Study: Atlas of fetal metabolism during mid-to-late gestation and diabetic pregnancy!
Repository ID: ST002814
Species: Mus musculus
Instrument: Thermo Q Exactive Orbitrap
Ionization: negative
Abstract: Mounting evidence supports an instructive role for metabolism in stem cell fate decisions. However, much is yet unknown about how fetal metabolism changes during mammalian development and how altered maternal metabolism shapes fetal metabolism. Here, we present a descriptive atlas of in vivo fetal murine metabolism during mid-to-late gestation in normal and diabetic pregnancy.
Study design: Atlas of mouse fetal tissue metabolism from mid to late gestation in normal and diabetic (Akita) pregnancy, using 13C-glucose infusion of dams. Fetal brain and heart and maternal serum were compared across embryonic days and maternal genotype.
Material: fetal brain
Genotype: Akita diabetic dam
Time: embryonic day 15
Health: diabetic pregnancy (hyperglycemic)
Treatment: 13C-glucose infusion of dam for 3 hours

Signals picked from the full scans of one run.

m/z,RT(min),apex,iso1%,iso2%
205.0812,5.84,3.4e4,-,-
173.9560,5.84,3.3e4,-,-
288.0200,5.84,2.4e4,-,-
246.1082,5.84,2.0e4,-,-
208.9333,5.84,1.8e4,-,-
297.0449,5.84,1.4e4,-,-
131.0445,5.89,2.4e5,-,-
88.0388,5.89,2.3e5,-,-
254.0327,5.89,1.8e5,15,-
187.1072,5.89,1.3e5,-,-
114.0410,5.89,1.2e5,-,-
236.0035,5.89,1.0e5,-,-
212.0218,5.89,1.0e5,-,-
222.0426,5.89,7.8e4,-,-
114.0698,5.89,7.4e4,-,-
114.0511,5.89,6.5e4,-,-
305.0612,5.89,6.4e4,-,-
390.9797,5.89,3.9e4,-,-
128.0086,5.89,3.7e4,-,-
177.0390,5.89,3.5e4,-,-
253.0300,5.89,3.5e4,-,-
232.9231,5.89,3.4e4,-,-
306.0823,5.89,2.9e4,-,-
342.1324,5.89,2.7e4,-,-
323.0714,5.89,2.7e4,-,-
182.9467,5.89,2.5e4,-,-
114.0462,5.89,2.5e4,-,-
138.0211,5.89,2.4e4,-,-
313.0026,5.89,2.4e4,-,-
172.0450,5.89,2.3e4,-,-
184.9528,5.89,2.3e4,-,-
127.9973,5.89,2.1e4,-,-
377.1545,5.89,2.1e4,-,-
189.1140,5.89,2.1e4,-,-
414.0689,5.89,2.1e4,-,-
114.0613,5.89,2.0e4,-,-
232.0636,5.89,2.0e4,-,-
238.0295,5.89,2.0e4,-,-
226.0112,5.89,1.9e4,-,-
400.0897,5.89,1.8e4,-,-
